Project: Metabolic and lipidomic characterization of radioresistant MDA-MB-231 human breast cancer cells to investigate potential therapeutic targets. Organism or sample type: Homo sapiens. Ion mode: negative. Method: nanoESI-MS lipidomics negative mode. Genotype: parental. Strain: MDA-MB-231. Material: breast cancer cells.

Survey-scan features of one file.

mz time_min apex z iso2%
609.6 1.09 4.2e3 - -
597.1 1.09 3.6e3 - -
888.6 1.09 3.5e3 - -
577.6 1.09 3.1e3 - -
592.8 1.09 2.3e3 - -
620.5 1.09 2.0e3 - -
732.4 1.09 1.9e3 - -
886.6 1.10 4.9e3 - -
508.7 1.10 4.0e3 - -
510.7 1.10 3.0e3 - -
540.1 1.10 2.8e3 - -
831.5 1.10 2.6e3 - -
549.3 1.10 2.5e3 - -
538.2 1.10 5.2e3 - -
611.6 1.10 4.6e3 - -
616.4 1.10 3.2e3 - -
776.5 1.10 2.6e3 - -
512.1 1.10 2.2e3 - -
1042.3 1.10 1.9e3 - -
789.4 1.10 5.0e3 1 -
597.5 1.10 2.4e3 - -
746.7 1.10 2.1e3 - -
749.6 1.10 2.1e3 - -
1063.4 1.10 2.0e3 - -
538.9 1.10 4.3e3 - -
718.7 1.10 3.6e3 - -
762.1 1.10 2.6e3 - -
592.2 1.11 4.3e3 - -
576.2 1.11 3.5e3 - -
861.7 1.11 3.4e3 - -
607.4 1.11 3.4e3 - -
783.9 1.11 3.2e3 - -
613.9 1.11 3.1e3 - -
589.0 1.11 3.8e3 - -
557.9 1.11 2.9e3 - -
640.1 1.11 2.6e3 - -
560.3 1.11 3.8e3 - -
567.9 1.11 3.1e3 - -
805.5 1.11 3.0e3 - -
833.6 1.11 2.9e3 - -
774.6 1.11 2.1e3 - -
816.5 1.11 2.4e3 - -
550.8 1.11 2.1e3 - -
561.7 1.11 5.1e3 - -
552.2 1.11 3.4e3 - -
540.2 1.11 2.8e3 - -
883.6 1.11 2.4e3 - -
621.0 1.11 1.9e3 - -
557.5 1.12 3.2e3 - -
1067.0 1.12 2.5e3 - -
575.6 1.12 2.5e3 - -
745.6 1.12 2.3e3 - -
621.0 1.12 2.0e3 - -
886.6 1.12 4.4e3 - -
805.5 1.12 3.2e3 1 -
888.7 1.12 3.2e3 - -
551.1 1.12 3.1e3 - -
1042.1 1.12 2.6e3 - -
1067.1 1.12 2.3e3 - -
812.3 1.12 2.1e3 - -
582.8 1.12 5.2e3 - -
807.9 1.12 5.0e3 - -
718.6 1.12 4.0e3 - -
758.5 1.12 3.2e3 - -
624.2 1.12 2.1e3 - -
1040.1 1.12 2.0e3 - -
533.8 1.12 2.0e3 - -
579.7 1.12 1.9e3 - -
559.6 1.13 3.2e3 - -
549.1 1.13 2.3e3 - -
626.5 1.13 2.3e3 1 -
792.5 1.13 2.1e3 - -
621.5 1.13 2.1e3 - -
602.0 1.13 1.9e3 1 -
863.8 1.13 4.3e3 - -
609.7 1.13 3.8e3 - -
552.1 1.13 3.0e3 - -
810.6 1.13 2.8e3 - -
757.7 1.13 2.7e3 - -
1038.5 1.13 2.3e3 - -
507.1 1.13 2.2e3 - -
775.8 1.13 2.0e3 - -
744.5 1.13 1.9e3 - -
567.2 1.13 4.7e3 - -
538.0 1.13 4.4e3 - -
607.6 1.13 2.8e3 - -
1040.5 1.13 2.6e3 - -
511.3 1.13 3.8e3 - -
593.2 1.13 3.0e3 - -
884.5 1.13 2.0e3 - -
557.2 1.13 4.2e3 - -
818.6 1.13 4.2e3 1 -
589.0 1.13 4.0e3 - -
510.4 1.13 3.7e3 - -
569.2 1.13 2.8e3 - -
820.4 1.13 2.2e3 - -
811.4 1.13 2.1e3 - -
838.5 1.13 1.9e3 - -
863.6 1.14 5.0e3 1 -
612.3 1.14 4.7e3 - -
560.4 1.14 4.1e3 - -
582.0 1.14 3.3e3 - -
837.6 1.14 2.5e3 1 -
747.2 1.14 2.4e3 - -
597.7 1.14 2.4e3 - -
1067.4 1.14 2.3e3 - -
722.6 1.14 2.0e3 - -
1014.7 1.14 1.9e3 - -
807.2 1.14 3.2e3 - -
759.5 1.14 3.0e3 - -
831.5 1.14 2.5e3 - -
1041.5 1.14 2.2e3 - -
762.6 1.14 2.2e3 1 -
551.9 1.14 2.0e3 - -
596.3 1.14 5.0e3 - -
534.5 1.14 5.0e3 - -
718.6 1.14 3.9e3 1 -
551.3 1.14 3.0e3 - -
640.0 1.14 2.5e3 - -
623.7 1.14 2.2e3 - -
556.1 1.14 2.0e3 - -
560.6 1.14 3.6e3 - -
580.9 1.14 2.8e3 - -
615.3 1.14 2.7e3 - -
889.7 1.14 2.6e3 - -
1064.7 1.14 2.3e3 - -
750.6 1.14 2.2e3 - -
816.5 1.14 2.1e3 1 -
748.8 1.14 4.5e3 - -
833.8 1.14 3.0e3 - -
819.5 1.14 2.9e3 - -
626.0 1.14 2.1e3 - -
1036.7 1.14 2.0e3 - -
716.5 1.14 1.9e3 - -
612.6 1.15 3.9e3 - -
806.7 1.15 3.0e3 - -
599.3 1.15 2.5e3 - -
1066.3 1.15 2.2e3 - -
818.0 1.15 2.0e3 - -
821.5 1.15 2.0e3 - -
813.6 1.15 1.9e3 - -
580.3 1.15 3.6e3 - -
587.7 1.15 3.4e3 - -
533.1 1.15 2.8e3 - -
569.2 1.15 2.5e3 - -
1066.5 1.15 2.2e3 - -
805.9 1.15 2.1e3 - -
759.8 1.15 4.9e3 - -
594.9 1.15 3.8e3 - -
508.7 1.15 3.3e3 - -
784.4 1.15 3.1e3 - -
632.0 1.15 2.8e3 - -
833.4 1.15 2.7e3 - -
719.6 1.15 2.7e3 - -
804.7 1.15 2.5e3 - -
1062.3 1.15 2.2e3 - -
632.6 1.15 2.2e3 - -
835.0 1.15 2.1e3 - -
612.2 1.15 4.8e3 - -
550.7 1.15 2.3e3 - -
1067.0 1.15 2.1e3 1 -
890.6 1.15 1.9e3 - -
548.0 1.15 1.9e3 - -
790.7 1.16 2.5e3 - -
635.1 1.16 2.1e3 - -
777.4 1.16 1.9e3 - -
616.2 1.16 5.2e3 - -
578.1 1.16 4.6e3 - -
560.0 1.16 3.3e3 - -
1039.5 1.16 2.3e3 1 -
641.9 1.16 1.9e3 - -
862.7 1.16 2.5e3 - -
549.2 1.16 2.4e3 - -
551.4 1.16 2.3e3 - -
762.6 1.16 2.3e3 - -
775.8 1.16 2.1e3 - -
833.1 1.16 2.0e3 - -
511.1 1.16 4.3e3 - -
784.7 1.16 3.7e3 - -
757.8 1.16 3.0e3 - -
748.3 1.16 2.2e3 - -
613.3 1.16 3.9e3 1 -
790.5 1.16 3.5e3 - -
622.2 1.16 2.3e3 - -
844.4 1.16 2.2e3 1 -
812.6 1.16 2.1e3 - -
748.6 1.17 4.8e3 - -
889.7 1.17 3.1e3 - -
784.8 1.17 2.9e3 - -
819.7 1.17 2.5e3 - -
834.4 1.17 3.0e3 - -
549.9 1.17 2.9e3 - -
1040.4 1.17 2.4e3 - -
1014.6 1.17 2.2e3 - -
539.2 1.17 5.1e3 - -
592.2 1.17 4.8e3 - -
615.4 1.17 3.0e3 - -
556.4 1.17 2.6e3 - -
833.7 1.17 2.6e3 - -
1065.3 1.17 2.2e3 - -
